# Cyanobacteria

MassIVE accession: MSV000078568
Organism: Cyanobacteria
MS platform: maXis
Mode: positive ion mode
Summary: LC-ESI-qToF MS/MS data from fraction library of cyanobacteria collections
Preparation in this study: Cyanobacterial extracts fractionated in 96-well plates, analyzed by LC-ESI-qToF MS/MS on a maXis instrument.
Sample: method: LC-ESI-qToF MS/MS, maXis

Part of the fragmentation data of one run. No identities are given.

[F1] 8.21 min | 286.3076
M/Z|Height
286.310|999
284.337|49
284.291|70
267.148|68
253.094|45
220.934|109
213.013|42
200.124|51
185.132|45
166.114|43
163.068|47
160.131|41
158.825|46
114.095|58

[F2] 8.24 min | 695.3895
M/Z|Height
695.391|999
693.433|43
554.861|47
530.516|56
527.042|46
518.810|44
494.304|42
424.903|76
421.265|49
347.988|48
271.157|57
226.951|62
158.968|61
138.820|59

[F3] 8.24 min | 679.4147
M/Z|Height
679.418|999
590.328|59
585.411|64
524.236|56
508.150|52
493.260|51
465.204|59
379.160|64
367.159|55
353.268|109
321.142|56
288.924|52
226.955|98
163.112|52

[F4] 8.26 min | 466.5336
M/Z|Height
466.532|999
464.286|131
442.188|104
430.913|98
388.226|98
353.268|246
300.118|106
288.911|129
269.207|106
198.105|92
177.119|94
140.962|94
135.052|96
133.981|92

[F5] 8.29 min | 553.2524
M/Z|Height
553.256|999
519.150|67
512.150|66
420.201|67
418.887|69
404.116|63
393.174|69
353.058|65
276.114|87
235.129|85
231.070|73
220.935|95
158.959|81
155.073|65

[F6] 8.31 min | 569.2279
M/Z|Height
569.228|999
555.654|52
529.846|63
515.529|60
492.275|59
369.894|52
369.163|52
329.107|55
328.184|52
312.295|55
226.952|104
205.103|51
185.202|72
158.965|75

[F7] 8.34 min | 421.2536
M/Z|Height
421.256|999
363.883|67
350.887|65
314.208|69
307.835|67
290.205|65
288.922|122
280.153|70
232.932|69
227.131|123
226.073|75
135.052|84
119.996|67
109.100|69

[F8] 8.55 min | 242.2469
M/Z|Height
242.247|999
227.166|60
226.175|51
224.235|71
205.114|54
199.041|73
188.138|71
162.972|60
154.941|60
123.118|62
114.970|50
111.115|59
108.109|47
107.970|100

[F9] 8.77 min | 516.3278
M/Z|Height
516.331|999
514.233|60
497.144|70
456.314|89
404.881|80
382.858|57
378.900|57
344.187|80
320.860|65
301.209|61
288.924|74
288.130|73
239.239|63
236.141|76

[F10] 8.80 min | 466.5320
M/Z|Height
466.533|999
464.775|65
464.305|111
464.204|62
463.306|81
434.465|71
430.806|110
422.867|78
353.796|65
353.302|61
332.009|61
330.912|62
269.204|74
226.948|72

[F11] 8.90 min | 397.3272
M/Z|Height
397.329|999
363.746|104
363.290|76
359.292|95
357.147|116
313.217|81
311.283|88
291.004|90
286.318|79
263.039|76
262.929|145
199.077|81
177.116|85
170.997|104

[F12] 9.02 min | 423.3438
M/Z|Height
423.343|999
421.237|84
421.161|78
377.127|98
366.224|68
359.119|68
331.693|70
314.196|75
295.193|72
289.820|68
288.925|154
287.154|68
273.136|72
156.035|86

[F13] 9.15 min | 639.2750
M/Z|Height
639.281|999
636.384|104
629.111|88
592.791|88
553.271|107
552.278|115
535.246|86
524.249|86
493.264|95
451.214|111
439.715|90
364.228|91
356.909|127
226.951|200

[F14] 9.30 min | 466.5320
M/Z|Height
466.532|999
398.810|68
372.932|70
353.276|79
239.988|150
207.066|90
179.106|75

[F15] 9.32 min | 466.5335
M/Z|Height
466.534|999
464.397|35
425.445|34
422.262|34
399.199|31
383.010|31
353.266|36
235.139|36
225.081|34
220.936|40
214.249|32
200.882|34
159.086|40
135.052|74

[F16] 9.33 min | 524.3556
M/Z|Height
524.361|999
522.592|436
522.411|80
513.891|77
481.980|75
476.717|77
323.224|78
320.867|72
306.914|78
277.210|75
270.882|85
234.176|80
179.098|80
150.066|94

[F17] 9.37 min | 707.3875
M/Z|Height
707.393|999
705.491|35
649.490|37
641.239|40
515.787|33
494.565|33
466.533|55
434.843|42
422.892|36
386.217|32
362.927|69
252.895|33
226.950|47
158.964|49

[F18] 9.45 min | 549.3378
M/Z|Height
549.339|999
538.015|104
527.987|100
523.954|90
415.104|98
363.310|100
345.920|102
323.700|87
228.952|96
225.072|96
216.928|96
179.071|92
161.062|89
87.033|111

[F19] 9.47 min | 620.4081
M/Z|Height
620.410|999
618.425|98
617.424|94
610.426|71
583.756|66
557.391|65
552.174|68
535.790|79
522.584|64
494.813|61
414.879|68
397.809|65
254.147|87
250.184|73

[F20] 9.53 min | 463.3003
M/Z|Height
463.303|999
461.271|75
460.768|68
446.111|84
421.020|63
415.225|65
334.811|70
327.233|61
312.837|80
299.072|80
299.044|63
297.250|73
233.962|63
220.939|59

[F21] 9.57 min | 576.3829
M/Z|Height
576.385|999
574.796|42
573.897|65
573.395|49
573.339|45
572.341|42
566.398|54
565.393|58
441.236|54
362.935|42
356.910|42
298.160|51
238.917|45
232.128|56

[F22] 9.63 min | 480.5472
M/Z|Height
480.552|999
462.860|58
441.317|55
411.327|58
394.281|48
373.163|63
357.143|46
326.331|46
293.278|50
256.988|45
226.934|50
141.961|74
123.118|65
90.979|57

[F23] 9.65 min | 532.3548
M/Z|Height
532.357|999
530.531|183
530.430|122
529.879|74
529.370|165
521.363|77
494.835|74
490.110|80
466.858|71
232.121|74
226.951|168
175.128|69
117.097|84
90.062|81

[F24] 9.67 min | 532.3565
M/Z|Height
532.359|999
530.530|273
530.373|57
529.874|53
529.392|57
529.157|45
525.294|42
521.873|64
465.216|87
404.981|47
398.226|41
329.234|44
312.795|45
115.109|59

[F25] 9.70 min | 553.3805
M/Z|Height
553.378|999
551.610|104
551.358|111
550.623|376
543.383|77
533.985|102
509.545|81
385.302|104
379.198|107
295.109|90
288.927|92
275.202|82
243.176|84
158.968|81

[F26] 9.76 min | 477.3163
M/Z|Height
477.317|999
475.319|159
474.807|90
418.304|92
367.845|78
366.324|86
270.980|80
195.072|94
185.896|92
179.106|96
173.014|80
169.056|124
153.055|100
125.057|100

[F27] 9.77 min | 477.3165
M/Z|Height
477.319|999
475.322|33
474.816|18
460.999|14
429.316|14
373.212|21
368.143|15
365.192|15
359.206|13
330.839|13
305.176|22
270.973|19
172.068|12
167.085|13

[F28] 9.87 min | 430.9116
M/Z|Height
429.318|88
428.222|94
416.373|71
378.288|75
365.118|69
350.983|80
320.885|75
308.886|65
297.992|77
227.958|141
226.953|999
159.973|78
158.966|143
135.045|74

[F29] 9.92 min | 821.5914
M/Z|Height
821.596|999
816.539|77
816.402|66
791.744|67
786.545|78
692.055|101
625.782|72
564.256|86
545.827|66
494.574|150
424.903|72
416.857|69
259.911|66
226.953|290

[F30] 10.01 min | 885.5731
M/Z|Height
882.578|26
881.660|22
498.306|21
497.575|27
496.572|69
496.301|174
495.568|507
495.298|339
494.661|37
494.565|999
414.266|41
413.267|148
226.948|43
158.967|46

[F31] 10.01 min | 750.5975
M/Z|Height
746.838|71
711.387|55
709.374|67
522.251|50
494.564|57
443.881|50
415.274|149
414.272|241
413.265|999
365.161|50
301.141|210
277.120|50
216.922|55
195.222|55

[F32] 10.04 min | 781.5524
M/Z|Height
778.520|53
415.275|72
414.269|217
413.265|999
393.287|85
392.284|211
391.352|36
391.282|639
302.141|40
301.140|65
298.125|40
279.159|72
226.953|61
216.916|37

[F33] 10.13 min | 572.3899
M/Z|Height
572.391|999
569.445|40
540.346|43
512.377|41
460.260|50
400.241|47
350.167|38
288.120|47
248.132|62
243.785|36
235.134|46
214.159|62
202.121|44
173.155|47

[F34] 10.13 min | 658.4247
M/Z|Height
658.431|999
598.413|96
507.146|73
486.275|126
456.850|181
413.277|77
293.154|136
248.133|73
247.144|84
246.150|120
228.141|73
226.955|84
214.153|77
158.965|143

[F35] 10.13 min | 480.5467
M/Z|Height
480.546|999
478.517|63
478.247|79
477.312|59
462.093|79
374.890|66
373.197|86
299.271|66
257.303|70
256.292|77
184.891|66
158.970|72

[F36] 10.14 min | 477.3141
M/Z|Height
477.317|999
475.810|517
475.335|864
444.788|483
440.713|629
440.158|404
420.273|415
416.780|404
413.266|393
364.905|674
349.300|449
242.287|415
181.085|561
177.109|449

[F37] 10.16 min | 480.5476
M/Z|Height
480.550|999
478.330|55
477.332|60
458.958|64
442.302|55
382.289|78
352.245|60
294.703|74
270.318|67
247.087|74
222.110|60
215.255|58
194.128|72
176.106|60

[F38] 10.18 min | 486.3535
M/Z|Height
486.355|999
483.834|12
481.342|12
480.553|24
464.856|12
464.127|13
442.198|18
417.216|18
384.744|12
374.222|17
373.193|12
352.814|14
216.922|17
147.998|13

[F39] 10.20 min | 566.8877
M/Z|Height
565.362|134
564.622|100
561.180|102
550.478|116
529.320|90
526.297|186
431.909|118
430.913|373
427.871|100
362.926|728
294.937|185
227.960|98
226.951|999
158.964|222

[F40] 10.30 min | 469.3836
M/Z|Height
469.386|999
467.536|195
467.319|34
466.821|36
466.530|219
466.315|32
445.110|27
438.777|27
356.191|26
334.821|32
270.312|33
210.075|26
188.109|26
158.975|27

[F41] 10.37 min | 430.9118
M/Z|Height
429.309|121
429.272|58
429.261|41
428.730|44
428.310|70
391.280|42
359.874|44
318.881|43
311.298|92
252.874|53
226.952|999
197.100|49
159.978|50
158.963|234

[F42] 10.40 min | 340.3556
M/Z|Height
340.358|999
338.416|49
338.340|153
338.254|75
338.085|59
284.037|82
275.110|52
223.094|83
184.891|60
170.155|55

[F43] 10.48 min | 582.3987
M/Z|Height
582.399|999
580.633|142
515.786|140
493.552|84
447.937|89
444.859|119
379.924|75
306.903|89
254.294|78
242.924|130
193.123|76
174.935|76
158.966|164
132.986|94

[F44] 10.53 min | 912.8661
M/Z|Height
910.655|130
909.634|137
498.890|156
496.569|133
495.563|241
494.562|999
456.841|87
426.862|85
343.211|90
243.934|94
226.950|202
226.783|96
216.925|112
158.964|92

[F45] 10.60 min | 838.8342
M/Z|Height
838.827|106
772.495|156
703.861|183
702.863|246
634.875|246
566.885|232
498.893|131
430.923|158
389.962|102
364.924|104
362.920|108
326.823|102
226.951|999
158.962|140

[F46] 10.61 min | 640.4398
M/Z|Height
640.443|999
637.672|79
636.918|83
606.871|91
542.643|112
507.125|112
500.915|93
456.834|112
439.148|79
430.914|108
301.167|83
226.954|100
180.986|84
158.965|170

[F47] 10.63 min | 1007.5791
M/Z|Height
1007.581|251
941.599|139
940.596|456
939.596|999
772.853|38
698.757|37
655.554|39
589.399|37
566.926|39
558.801|37
430.919|66
324.173|37
226.952|72
158.962|38

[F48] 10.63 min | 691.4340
M/Z|Height
691.435|999
689.521|102
688.476|125
631.419|153
519.291|135
311.295|137
269.102|166
252.097|121
251.091|678
205.085|234
189.088|154
187.076|90
184.888|97
174.936|108

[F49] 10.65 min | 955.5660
M/Z|Height
955.564|999
953.661|36
882.714|27
861.733|28
651.833|27
562.659|28
439.143|26
377.189|26
362.922|28
288.170|26
242.922|35
226.950|75
158.963|33
106.945|28

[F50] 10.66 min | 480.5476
M/Z|Height
480.550|999
478.242|70
448.424|66
441.295|136
437.019|61
412.128|56
344.122|60
326.861|58
313.294|54
284.808|72
242.274|58
188.048|53
172.107|54
158.967|58

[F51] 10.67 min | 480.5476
M/Z|Height
480.551|999
478.570|66
478.495|59
477.307|61
441.299|77
411.122|77
359.199|54
356.398|58
314.832|57
246.124|63
243.942|54
228.263|55
144.105|67
90.956|64

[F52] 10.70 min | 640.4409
M/Z|Height
640.446|999
638.607|20
637.982|40
637.778|21
595.746|23
542.632|22
507.146|31
336.926|26
301.800|20
283.259|25
272.193|27
226.953|31
223.136|19
214.154|21

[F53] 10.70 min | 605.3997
M/Z|Height
605.404|999
603.404|108
588.299|57
494.292|84
493.274|82
460.230|51
225.073|105
214.153|54
207.060|69
196.093|56
184.890|51
179.066|52
151.076|56
129.985|49

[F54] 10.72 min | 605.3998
M/Z|Height
605.403|999
603.406|78
494.280|33
493.275|27
381.150|24
321.131|24
242.920|25
226.951|42
225.075|36
208.071|29
207.065|24
200.950|26
197.082|26
161.055|24

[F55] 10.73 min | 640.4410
M/Z|Height
640.444|999
638.466|90
637.965|72
620.750|36
570.751|45
569.332|37
371.188|35
371.162|52
330.231|35
231.203|36
226.948|77
172.099|36
153.092|38
82.998|42

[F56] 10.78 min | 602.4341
M/Z|Height
602.439|533
600.417|306
545.379|794
493.279|391
434.254|233
433.252|580
362.929|296
225.075|996
207.066|999
189.055|384
180.072|277
179.069|271
161.058|369
151.075|315

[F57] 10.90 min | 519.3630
M/Z|Height
519.367|999
517.514|51
517.370|44
516.512|122
516.352|22
516.172|13
493.120|17
449.864|14
408.250|17
407.239|41
358.265|14
312.816|14
226.956|28
218.920|13

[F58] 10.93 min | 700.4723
M/Z|Height
700.474|999
697.643|153
697.448|147
640.458|176
566.886|222
529.333|164
528.332|238
498.900|402
430.916|984
362.928|346
320.148|288
292.149|168
226.951|651
158.964|464

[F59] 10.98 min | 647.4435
M/Z|Height
647.448|999
645.685|102
645.486|94
615.383|89
612.434|96
582.416|85
578.384|87
535.315|122
517.320|116
442.876|116
422.225|102
405.189|100
349.177|90
226.949|124

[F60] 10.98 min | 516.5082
M/Z|Height
516.512|999
514.531|244
514.422|244
485.298|151
473.793|206
441.291|151
409.399|168
407.236|185
378.908|247
375.854|209
310.866|185
242.922|161
199.064|168
174.024|175

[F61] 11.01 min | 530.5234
M/Z|Height
530.527|546
528.547|372
528.451|95
527.549|154
483.410|95
435.358|93
430.912|164
420.791|95
397.024|105
391.902|117
352.891|99
226.953|999
158.965|293
88.910|105

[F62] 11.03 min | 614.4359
M/Z|Height
614.437|999
612.921|90
612.426|105
611.926|180
611.426|243
503.317|108
502.316|228
390.232|51
390.186|141
357.072|56
334.119|52
158.970|121
122.093|72
104.997|50

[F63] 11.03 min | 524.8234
M/Z|Height
522.596|999
521.483|93
490.744|84
454.170|83
392.945|96
388.849|89
359.029|81
320.861|134
252.871|91
252.202|91
224.234|79
212.232|81
190.900|86
184.887|153

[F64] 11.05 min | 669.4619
M/Z|Height
669.466|999
667.036|24
666.604|26
566.888|23
499.921|30
498.902|71
430.914|140
363.944|24
362.923|76
311.298|32
226.950|131
173.153|25
162.837|30
158.965|58

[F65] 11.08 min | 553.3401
M/Z|Height
551.630|80
551.366|77
550.632|101
516.524|41
499.284|148
498.283|345
497.280|999
452.887|41
443.228|44
442.214|60
441.212|151
402.347|39
226.959|59
158.965|51

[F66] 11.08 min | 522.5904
M/Z|Height
522.596|999
520.583|406
520.366|135
519.366|206
519.269|62
488.847|87
456.839|90
388.849|130
320.871|87
252.878|59
226.950|67
200.952|58
184.888|154
164.927|64

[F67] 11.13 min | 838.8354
M/Z|Height
703.866|127
702.864|140
635.890|92
634.874|124
567.911|89
566.885|221
536.634|79
498.901|110
430.916|112
362.922|171
352.910|90
226.951|999
217.098|76
158.965|134

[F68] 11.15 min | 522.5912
M/Z|Height
522.594|999
520.574|548
520.363|114
519.361|124
457.118|86
454.815|96
447.414|86
325.320|86
320.861|124
215.158|86
184.889|197
155.070|84
109.102|82
109.057|82

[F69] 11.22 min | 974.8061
M/Z|Height
906.815|140
840.843|152
838.848|249
770.855|317
702.857|734
634.880|135
498.901|146
430.918|133
404.925|129
362.927|457
309.138|135
294.935|158
227.955|176
226.951|999

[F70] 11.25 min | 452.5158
M/Z|Height
452.518|999
450.737|52
449.421|60
413.262|72
396.183|63
388.857|62
385.230|51
385.175|58
370.809|71
285.178|60
257.310|62
237.117|53
228.958|61
207.134|63

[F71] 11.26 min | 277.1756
M/Z|Height
277.178|999
275.154|118
275.114|64
256.066|79
255.983|57
255.048|61
255.013|59
235.951|59
214.016|57
212.023|74
195.158|61
140.971|64
122.056|64
110.058|99

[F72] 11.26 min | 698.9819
M/Z|Height
698.990|613
696.649|107
669.474|104
666.610|107
662.967|111
566.888|413
498.897|282
430.915|843
362.924|140
321.156|104
228.950|151
226.951|999
173.153|111
158.965|242

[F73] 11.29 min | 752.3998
M/Z|Height
748.844|206
713.362|121
712.385|179
711.377|298
710.383|441
709.381|999
695.359|123
610.588|112
506.680|123
320.876|114
232.048|114
226.952|457
185.135|128
158.962|125

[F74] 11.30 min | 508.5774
M/Z|Height
508.581|999
506.559|90
505.414|42
474.807|51
472.256|50
469.332|51
456.872|41
425.182|44
403.469|47
371.166|62
268.962|50
256.292|69
226.957|62
198.203|51

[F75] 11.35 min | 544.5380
M/Z|Height
544.542|999
542.840|115
542.451|99
511.342|117
510.353|106
481.314|104
460.283|121
441.781|110
436.493|108
409.130|104
263.128|97
226.955|205
175.034|99
140.960|119

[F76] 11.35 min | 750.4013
M/Z|Height
748.841|197
747.859|285
747.645|139
746.848|365
712.386|163
711.380|377
710.391|455
709.382|999
693.348|103
494.568|122
466.526|114
362.928|120
244.944|93
226.947|124

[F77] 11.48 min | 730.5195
M/Z|Height
730.525|330
728.460|279
727.505|347
698.987|455
698.495|365
673.463|917
561.345|405
494.563|394
362.928|394
297.102|330
279.090|999
261.090|351
252.875|308
226.954|601

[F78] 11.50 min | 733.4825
M/Z|Height
733.487|999
731.532|50
730.817|56
730.520|79
673.464|113
566.886|51
561.342|102
430.915|194
362.926|78
297.099|54
279.088|67
226.953|180
205.086|61
158.971|70

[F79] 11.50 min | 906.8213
M/Z|Height
904.571|153
903.564|226
902.610|177
838.821|163
770.858|375
702.862|282
634.870|554
566.886|260
498.908|282
430.909|314
362.924|401
294.938|131
226.952|999
158.962|179

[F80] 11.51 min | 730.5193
M/Z|Height
730.518|999
727.466|484
673.465|383
621.358|434
561.340|974
494.566|379
456.837|379
335.157|469
279.087|484
262.082|389
261.075|706
251.092|439
233.081|419
158.962|863

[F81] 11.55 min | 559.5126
M/Z|Height
559.515|999
557.453|154
556.472|105
526.311|82
488.868|78
362.923|92
352.897|89
301.171|71
298.923|111
254.286|81
243.934|73
226.949|100
222.153|78
187.084|74

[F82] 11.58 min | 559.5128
M/Z|Height
559.518|999
557.538|56
557.381|71
556.545|59
551.380|67
468.404|53
443.342|63
427.283|55
420.883|104
354.887|56
337.164|52
282.336|87
252.260|69
243.929|56

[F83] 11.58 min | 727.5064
M/Z|Height
688.453|42
687.444|113
686.439|495
685.436|999
226.946|24

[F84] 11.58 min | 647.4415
M/Z|Height
647.447|999
535.320|84
444.885|72
423.200|89
378.882|84
367.911|71
363.178|115
362.931|96
296.353|78
252.880|84
243.948|75
226.952|118
211.059|123
190.132|83

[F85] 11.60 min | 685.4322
M/Z|Height
685.440|999

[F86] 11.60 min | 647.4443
M/Z|Height
647.452|999
611.442|44
536.323|51
535.327|182
513.929|44
424.209|68
423.201|85
282.327|42
226.955|69
211.058|67
193.045|56
183.070|42
175.042|40
125.129|40

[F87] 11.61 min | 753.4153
M/Z|Height
753.421|200
751.500|103
713.393|109
712.389|94
711.381|206
710.379|133
709.384|346
687.439|89
686.435|371
685.439|999
663.448|96
243.937|105
226.956|130
158.964|91

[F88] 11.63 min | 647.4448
M/Z|Height
647.450|999
645.409|26
614.388|24
591.405|27
536.330|56
535.324|130
479.264|27
443.883|21
432.995|21
424.203|30
423.201|51
284.294|23
226.952|60
158.959|20

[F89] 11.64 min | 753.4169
M/Z|Height
753.424|150
751.508|60
750.513|53
713.375|49
712.395|57
711.370|85
710.387|99
709.383|174
687.439|107
686.441|418
685.440|999
683.489|53
430.911|64
226.954|79

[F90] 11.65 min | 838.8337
M/Z|Height
770.847|162
702.866|852
634.880|234
566.892|535
498.906|285
430.915|376
362.927|380
294.938|160
226.953|999
179.113|166
176.127|208
175.122|293
173.077|529
158.964|162

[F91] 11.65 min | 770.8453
M/Z|Height
768.537|180
686.449|101
685.431|96
634.874|113
566.889|227
498.900|221
430.918|286
362.931|392
301.189|99
227.949|147
226.951|999
216.118|88
158.963|241
108.080|366
